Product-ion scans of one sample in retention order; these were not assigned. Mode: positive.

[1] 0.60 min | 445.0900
WEAK (below 5%): 283.0343, 339.0603
MEDIUM (5-20%): 98.9753, 116.9860, 144.9809, 162.9914, 205.0022, 223.0130, 265.0232
STRONG (above 20% of base peak): 158.9966, 177.0071, 219.0179, 279.0386

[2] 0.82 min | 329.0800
WEAK (below 5%): 149.0193, 167.0815, 181.0963, 185.0916, 203.0537, 243.0395, 264.8728, 275.1041, 299.0734
MEDIUM (5-20%): 118.0862, 185.0424, 311.0733
STRONG (above 20% of base peak): 167.0315, 329.0843

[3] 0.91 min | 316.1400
WEAK (below 5%): 84.0443, 113.0210, 136.0614, 167.0317, 173.0420, 202.0687, 218.1154, 226.1045, 254.1359, 272.1481, 298.0946
MEDIUM (5-20%): 143.0316, 154.0840, 201.0611, 236.1258, 280.1157, 298.1255
STRONG (above 20% of base peak): 196.0945, 316.1365

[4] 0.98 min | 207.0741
WEAK (below 5%): 81.0577, 93.9051
MEDIUM (5-20%): 129.0544, 143.0342, 189.0115
STRONG (above 20% of base peak): 189.0659, 207.0722

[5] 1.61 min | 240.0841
WEAK (below 5%): 77.9215, 125.0707, 126.0913, 140.9737, 150.1030, 162.0551, 181.0974, 222.0452, 222.0748
MEDIUM (5-20%): 178.0978, 209.1292
STRONG (above 20% of base peak): 240.0842

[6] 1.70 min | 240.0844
WEAK (below 5%): 90.0848, 125.0710, 126.0914, 162.0550, 163.8540, 167.0706, 178.0976, 188.7958, 194.0805
MEDIUM (5-20%): 209.1285
STRONG (above 20% of base peak): 240.0844

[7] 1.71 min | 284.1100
WEAK (below 5%): 122.0575, 220.1090, 222.0872, 236.1024, 238.1185
MEDIUM (5-20%): 185.0420, 194.0792, 198.0871, 202.0974, 248.1020
STRONG (above 20% of base peak): 152.0569, 284.1079

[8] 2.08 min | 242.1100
WEAK (below 5%): 95.0605
MEDIUM (5-20%): 196.1078
STRONG (above 20% of base peak): 164.0820, 210.0874, 214.1187, 242.1140

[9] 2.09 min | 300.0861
WEAK (below 5%): 113.0956, 251.1409
MEDIUM (5-20%): 250.1550, 268.1660, 282.1071
STRONG (above 20% of base peak): 168.0519, 300.0832

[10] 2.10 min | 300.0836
WEAK (below 5%): 90.9262, 140.0564, 144.0442, 158.8949, 167.9531
MEDIUM (5-20%): 250.1553, 251.1388, 268.1654
STRONG (above 20% of base peak): 168.0517, 300.0850

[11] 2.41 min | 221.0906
WEAK (below 5%): 103.1091, 130.0650, 193.0974, 219.2623
MEDIUM (5-20%): 113.0209, 115.0501, 158.0602
STRONG (above 20% of base peak): 90.9766, 107.0491, 136.0754, 175.0871, 221.0905

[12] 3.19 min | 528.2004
WEAK (below 5%): 161.0102, 433.1133
MEDIUM (5-20%): 194.0783, 203.0789
STRONG (above 20% of base peak): 267.0771, 284.1103

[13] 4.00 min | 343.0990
WEAK (below 5%): 87.0548, 97.9941, 133.0607, 141.1020, 145.0990, 149.0202, 282.9364, 303.7491, 311.7274, 332.6822
MEDIUM (5-20%): 185.0418, 211.1071
STRONG (above 20% of base peak): 181.0473, 343.0988

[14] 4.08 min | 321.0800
WEAK (below 5%): 110.9750, 161.0119, 189.0068, 201.0072, 201.0636, 303.1348
MEDIUM (5-20%): 116.9859, 128.9858, 143.0016, 152.9860, 158.9964, 170.9965, 177.0077, 275.0799, 311.1018
STRONG (above 20% of base peak): 98.9754, 219.0176, 237.0282, 293.0904, 321.0833

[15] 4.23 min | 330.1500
WEAK (below 5%): 84.8681, 156.1026, 304.2325
MEDIUM (5-20%): 143.0308, 168.0997, 210.1099
STRONG (above 20% of base peak): 330.1521

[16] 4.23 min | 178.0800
WEAK (below 5%): 97.1044
MEDIUM (5-20%): 90.9475, 113.9635, 149.9848, 159.9700, 160.0753
STRONG (above 20% of base peak): 88.0215, 91.0542, 119.0492, 131.9743

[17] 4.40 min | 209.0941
WEAK (below 5%): 120.9444
MEDIUM (5-20%): 85.9631, 102.9707, 139.0864, 143.9967, 150.0636, 191.0811, 191.1177
STRONG (above 20% of base peak): 84.9599, 120.0446, 125.0597, 138.0551, 167.0704

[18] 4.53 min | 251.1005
MEDIUM (5-20%): 187.0756, 196.8786, 204.9329
STRONG (above 20% of base peak): 173.0601, 191.0706, 193.0496, 232.9283, 233.0810

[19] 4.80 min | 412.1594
WEAK (below 5%): 115.9659, 213.0831
MEDIUM (5-20%): 250.1050
STRONG (above 20% of base peak): 322.1268, 412.1582

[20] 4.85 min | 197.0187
MEDIUM (5-20%): 93.9690, 108.9519, 131.9754
STRONG (above 20% of base peak): 154.0841, 179.0903, 179.1178, 197.0186

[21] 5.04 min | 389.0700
WEAK (below 5%): 86.0964, 124.9525, 124.9849, 164.1407, 178.9632, 180.9777, 184.9736, 196.9726, 343.0277
MEDIUM (5-20%): 323.1957
STRONG (above 20% of base peak): 166.9633, 259.1146, 343.0677, 361.0775

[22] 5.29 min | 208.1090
WEAK (below 5%): 120.9808, 138.0914, 140.0818, 149.0594, 152.0818, 162.0075, 190.0981
MEDIUM (5-20%): 102.9703, 125.9863
STRONG (above 20% of base peak): 84.9598, 143.9969, 208.1083

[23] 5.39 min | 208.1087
WEAK (below 5%): 149.0599, 162.0074
MEDIUM (5-20%): 102.9703, 120.9809, 125.9863
STRONG (above 20% of base peak): 84.9598, 143.9969, 208.1084

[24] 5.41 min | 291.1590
WEAK (below 5%): 97.9162, 118.8506, 134.0600, 146.1039, 171.1167, 199.0537, 206.0116, 209.0130, 213.1029, 227.0231
MEDIUM (5-20%): 150.0552, 152.0707, 241.0972
STRONG (above 20% of base peak): 259.1075, 291.1570

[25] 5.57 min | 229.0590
MEDIUM (5-20%): 229.0590
STRONG (above 20% of base peak): 172.0064, 183.0224

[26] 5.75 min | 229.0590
WEAK (below 5%): 111.0696, 223.8922
MEDIUM (5-20%): 183.1123
STRONG (above 20% of base peak): 182.0836, 211.0867, 229.0592

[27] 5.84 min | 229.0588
WEAK (below 5%): 127.9136, 182.0839
STRONG (above 20% of base peak): 183.0918, 211.0865, 229.0592

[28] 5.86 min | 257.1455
WEAK (below 5%): 93.0700, 105.0698, 140.0685
MEDIUM (5-20%): 108.0444, 134.0600, 166.0862
STRONG (above 20% of base peak): 121.0648, 137.1073, 194.0813

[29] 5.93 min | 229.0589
WEAK (below 5%): 188.0717
MEDIUM (5-20%): 211.0876
STRONG (above 20% of base peak): 183.0919, 229.0591

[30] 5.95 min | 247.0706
WEAK (below 5%): 102.0691, 141.1576, 160.0759, 167.8320, 178.0257, 212.0717
MEDIUM (5-20%): 155.0900, 183.0845, 247.0670
STRONG (above 20% of base peak): 229.0586

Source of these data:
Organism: Fusarium culmorum
MS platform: Q-Exactive
Preparation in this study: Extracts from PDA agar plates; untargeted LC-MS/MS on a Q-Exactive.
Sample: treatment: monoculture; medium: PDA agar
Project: Fusarium - Serratia Interaction
Keywords: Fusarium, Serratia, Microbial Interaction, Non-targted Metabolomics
